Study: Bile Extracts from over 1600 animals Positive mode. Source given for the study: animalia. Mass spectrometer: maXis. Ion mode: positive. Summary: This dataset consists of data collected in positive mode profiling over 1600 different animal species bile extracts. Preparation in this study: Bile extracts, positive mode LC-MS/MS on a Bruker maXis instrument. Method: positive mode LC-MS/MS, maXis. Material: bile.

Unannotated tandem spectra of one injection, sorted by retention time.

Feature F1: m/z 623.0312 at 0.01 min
#mz  int
540.005  100
623.031  86
477.990  42
558.016  34
475.992  25
393.971  22
455.988  21
413.975  15
415.971  15
331.951  13
541.007  13
351.960  10
457.983  7
353.950  7
289.944  6
125.993  6
291.937  6
395.969  5
478.985  5
269.936  4
373.962  4
333.949  4
329.955  4

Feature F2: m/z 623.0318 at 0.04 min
#mz  int
540.006  100
623.031  92
477.989  39
558.015  32
475.994  25
393.969  22
455.983  19
415.970  16
331.952  14
413.979  14
541.009  12
351.960  11
457.983  7
289.943  6
478.986  6
395.967  5
291.939  5
333.951  5
353.957  5
287.947  4

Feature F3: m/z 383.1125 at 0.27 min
#mz  int
203.052  100
135.005  24
214.009  12
140.068  8
112.896  7
229.980  4

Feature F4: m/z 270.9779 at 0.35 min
#mz  int
135.005  100
137.045  12
104.995  12
116.999  9
162.054  5
139.057  5
153.017  5
136.052  5
202.066  5
135.046  5
113.078  5

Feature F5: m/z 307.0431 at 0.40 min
#mz  int
174.039  100
244.124  22
175.040  14
262.129  11
244.090  10
192.025  8
226.115  7
245.096  7
158.045  7
204.076  7
136.060  6
140.073  6
111.050  5
198.123  5
128.107  5
169.067  5
216.045  5
173.983  5
176.053  5
203.055  5
108.074  5
291.154  5

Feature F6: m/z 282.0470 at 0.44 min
#mz  int
152.058  100
221.021  32
153.039  16
150.078  14
216.124  8
136.077  6
104.105  6
198.114  6
222.020  6
147.038  4
109.104  4
162.069  4

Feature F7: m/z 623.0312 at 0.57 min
#mz  int
540.006  100
623.030  94
477.986  41
558.018  31
475.993  29
393.970  23
455.991  23
541.003  16
413.978  15
415.968  12
351.957  11
331.940  9
478.988  7
457.989  7
559.015  7
353.960  6
287.950  5
557.945  5
333.949  5
245.942  5
289.942  5
269.940  5
395.967  5
290.920  4
416.959  4
411.984  4

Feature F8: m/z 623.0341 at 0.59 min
#mz  int
540.005  100
623.028  93
477.984  44
558.016  35
393.969  25
475.992  24
455.985  19
415.973  16
331.950  14
413.972  13
541.001  10
351.959  10
289.944  9
333.948  7
353.959  6
373.962  6
291.941  6
309.956  5
204.977  5
395.965  5
245.933  5
287.941  4
290.929  4
269.931  4
559.027  4
415.928  4
416.970  4

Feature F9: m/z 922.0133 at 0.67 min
#mz  int
922.014  100
112.899  9
789.944  7
266.082  6
294.827  6
433.936  6
788.116  6
229.967  6
252.025  6
192.045  6
789.987  6
410.939  5
227.870  5
364.007  5
765.047  5

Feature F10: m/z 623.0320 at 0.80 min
#mz  int
540.005  100
623.032  85
477.987  39
558.014  32
475.993  23
393.971  20
455.987  18
415.976  16
413.977  16
331.954  15
541.005  11
351.961  7
395.964  7
559.018  6
289.942  6
353.955  6
373.965  5
457.981  5
478.977  5
291.936  4

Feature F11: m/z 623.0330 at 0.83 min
#mz  int
540.006  100
623.031  91
477.989  43
558.017  35
393.968  26
475.993  23
455.984  22
413.977  15
331.951  14
541.010  14
415.974  13
289.943  10
351.957  10
478.986  9
290.927  6
287.951  6
353.951  6
457.984  5
292.925  5
395.970  5
329.957  5
291.938  4
245.937  4

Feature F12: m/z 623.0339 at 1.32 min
#mz  int
540.006  100
623.030  95
477.990  42
558.014  32
393.971  25
475.994  24
455.985  21
415.972  16
413.978  16
331.955  11
541.008  11
351.960  10
289.942  8
457.985  7
478.988  6
269.936  6
373.965  6
353.951  6
559.020  6
333.949  5
287.949  5
395.969  5
125.995  4
329.955  4
290.927  4

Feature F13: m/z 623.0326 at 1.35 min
#mz  int
540.007  100
623.032  97
477.988  43
558.015  34
393.971  26
475.994  26
455.987  19
413.978  16
415.970  16
541.005  14
331.955  12
351.960  9
289.943  8
457.983  7
373.967  5
333.950  5
269.939  5
291.937  5
559.017  5
125.994  5
353.956  5
395.964  4
287.946  4
478.987  4

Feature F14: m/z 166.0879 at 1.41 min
#mz  int
120.083  100
103.058  83
121.088  13
104.061  5

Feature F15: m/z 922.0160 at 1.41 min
#mz  int
922.016  100
789.998  4
789.890  3
677.961  2
791.013  1
498.227  1
205.121  1
790.052  1
368.991  1
767.175  1

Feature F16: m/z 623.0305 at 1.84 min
#mz  int
540.006  100
623.031  97
477.989  40
558.017  31
455.987  23
475.992  22
393.970  22
413.973  13
415.972  13
541.009  12
331.953  12
351.959  9
289.943  7
353.955  6
457.978  6
373.963  5
125.995  5
269.934  5
329.954  5
478.978  4

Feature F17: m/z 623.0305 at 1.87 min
#mz  int
540.006  100
623.031  98
477.989  44
558.015  35
475.995  25
393.969  22
455.988  20
413.978  16
415.977  16
541.008  11
331.955  11
351.959  8
289.943  7
457.989  6
290.928  6
353.954  6
125.994  6
395.967  6
416.956  5
329.957  5
373.967  5
287.948  4
559.024  4
269.937  4

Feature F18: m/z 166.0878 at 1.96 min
#mz  int
120.081  100
103.056  62
104.058  24
121.088  16
118.064  7
103.035  6
102.043  6
116.965  5
107.056  5
107.039  4

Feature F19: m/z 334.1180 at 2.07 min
#mz  int
275.107  100
334.118  40
149.061  13
277.114  9
214.069  9
137.066  8
106.044  8
157.157  8
284.098  8
217.103  8
105.040  8
166.090  8
277.092  8
243.049  7
257.163  7
157.056  7

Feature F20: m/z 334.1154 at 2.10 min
#mz  int
275.109  100
334.116  26
276.108  15
277.121  13
217.105  13
149.066  10
275.051  9
165.050  8
146.060  7
130.059  6
105.026  6
175.115  6

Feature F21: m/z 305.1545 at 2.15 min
#mz  int
305.158  100
207.062  7
228.877  5
127.989  5
203.094  5
258.080  5

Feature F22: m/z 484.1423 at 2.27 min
#mz  int
484.146  100
319.134  86
358.145  18
331.138  16
320.143  12
408.129  9
212.038  9
275.111  8
320.119  8
426.143  7
364.099  7
261.126  6
276.054  6
231.079  5
261.088  5
199.089  5
232.033  5
301.122  5
320.081  5
402.165  5
174.023  4
219.117  4
359.136  4
372.104  4
213.013  4
332.146  4
402.133  4
306.170  4

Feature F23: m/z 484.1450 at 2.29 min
#mz  int
484.142  100
319.137  89
358.146  22
331.132  15
426.142  12
364.098  11
261.134  10
408.124  10
320.068  10
320.140  9
301.122  8
438.112  7
275.110  6
257.096  6
319.050  5
438.146  5
184.072  5
273.133  5
232.024  5
160.006  5
210.050  4
439.132  4
366.098  4

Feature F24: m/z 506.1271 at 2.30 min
#mz  int
506.128  100
448.120  53
210.042  8
331.137  5
449.120  5
450.130  3

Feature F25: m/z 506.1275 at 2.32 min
#mz  int
506.125  100
448.122  57
449.123  10
448.057  8
331.132  7
210.046  6
450.125  3
152.075  2

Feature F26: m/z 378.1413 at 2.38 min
#mz  int
319.133  100
378.143  35
320.142  26
261.127  11

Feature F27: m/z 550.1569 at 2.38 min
#mz  int
550.153  100
492.145  29
375.170  15
210.043  12
493.156  10
227.997  7
254.071  6
548.193  6
494.138  6
360.072  5
371.173  5
303.012  5
316.937  5
312.189  5

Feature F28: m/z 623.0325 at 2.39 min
#mz  int
540.006  100
623.032  94
477.988  45
558.017  34
393.971  25
475.992  22
455.988  21
413.977  16
331.954  14
415.973  14
541.008  13
351.958  12
289.943  8
559.018  6
478.988  6
291.940  6
457.975  5
290.928  5
333.954  5
353.957  5
373.965  4
204.974  4
269.935  4
352.946  4
311.949  4
274.933  4
287.946  4

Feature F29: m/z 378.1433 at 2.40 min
#mz  int
319.134  100
378.143  30
320.136  10
261.128  6

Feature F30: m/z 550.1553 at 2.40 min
#mz  int
550.151  100
492.153  31
493.149  9
180.070  6
344.080  6
210.036  6
494.161  5
153.071  5
129.083  5
376.169  5
356.159  5
358.140  5
360.931  5
493.990  4
192.026  4
292.017  4
300.089  4

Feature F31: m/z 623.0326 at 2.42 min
#mz  int
540.005  100
623.032  79
477.988  39
558.017  33
393.971  27
475.991  25
455.986  21
413.975  16
415.974  15
331.954  15
541.007  14
351.963  10
289.941  9
457.983  6
329.959  5
269.936  5
559.019  5
311.947  5
478.973  5
373.966  5
290.927  5
333.951  5
291.938  5
353.950  5
287.950  4
395.963  4
349.964  4

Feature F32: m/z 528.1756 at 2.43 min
#mz  int
528.173  100
363.161  43
349.178  38
363.116  18
345.150  17
408.136  13
364.111  12
402.178  12
375.168  11
305.164  8
364.158  8
452.175  8
350.150  7
301.120  7
200.098  7
376.165  7
299.141  7
228.106  6
403.173  6
136.076  6
166.016  6
117.025  6
349.118  6
434.171  6
483.144  6
346.176  5
261.056  5
355.144  5
305.123  5
351.022  5
472.175  5
276.040  5
336.651  5
345.078  5
420.179  5
284.090  5

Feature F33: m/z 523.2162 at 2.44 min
#mz  int
210.042  100
349.183  75
326.168  19
327.175  13
503.206  11
502.218  10
211.048  10
502.186  10
350.192  10
308.167  9
349.128  8
344.170  8
520.210  8
209.986  8
103.040  8
316.102  7
265.080  7
136.010  6
308.136  6
283.149  6
254.071  5
324.156  5
328.155  5
521.187  5
246.072  5
325.176  4
129.106  4
298.102  4
314.098  4

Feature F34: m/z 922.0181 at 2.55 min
#mz  int
922.022  100
301.072  9
302.069  3
677.971  3
550.105  3
303.071  2
790.001  2
189.105  2
529.185  2
678.987  2
324.061  2
181.045  2
219.115  2
493.155  2
508.202  2
565.962  2

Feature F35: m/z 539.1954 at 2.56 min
#mz  int
363.161  100
364.164  21
305.155  10
539.193  6

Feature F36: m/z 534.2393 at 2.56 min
#mz  int
103.042  100
341.180  76
133.088  63
177.113  46
207.123  33
175.101  27
131.072  26
141.021  23
163.101  20
283.178  19
191.094  17
363.162  17
221.139  17
295.181  16
235.110  15
121.089  12
147.066  12
313.192  12
342.179  11
219.125  11
136.069  10
210.030  10
209.139  10
147.105  10
103.076  10
324.150  10
239.155  9
134.088  9
221.114  8
104.044  8
195.120  8
531.153  7
358.206  7
366.164  7
405.174  7
297.135  7

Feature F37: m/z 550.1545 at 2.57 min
#mz  int
550.152  100
492.151  36
210.043  7
493.160  6
375.163  4
494.147  2
421.153  2
492.043  2
376.182  2

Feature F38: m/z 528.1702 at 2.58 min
#mz  int
528.170  100
363.161  60
305.160  13
402.172  12
375.162  12
364.101  11
364.167  11
408.131  9
446.203  6
452.153  6
482.161  6
470.165  6
345.146  5
320.076  5
232.027  4
301.129  4
212.042  4
382.106  3
317.156  3
409.129  3
231.090  2
403.162  2
426.135  2

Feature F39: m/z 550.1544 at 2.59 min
#mz  int
550.154  100
492.148  31
493.149  5
210.044  4
375.161  2
492.043  2
494.156  1

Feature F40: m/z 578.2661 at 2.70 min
#mz  int
103.041  100
385.210  64
133.089  57
177.113  39
235.114  30
147.068  30
301.077  29
175.099  23
558.224  23
386.211  23
141.019  22
339.192  16
393.203  15
207.120  13
407.172  12
131.071  12
244.137  11
209.125  11
191.089  10
239.136  10
163.088  10
385.153  9
103.009  9
210.050  9
226.026  9
221.118  9
559.255  8
131.057  8
234.092  8
283.138  8
303.057  8
279.134  8
452.158  8
104.043  8
367.193  8
295.150  8
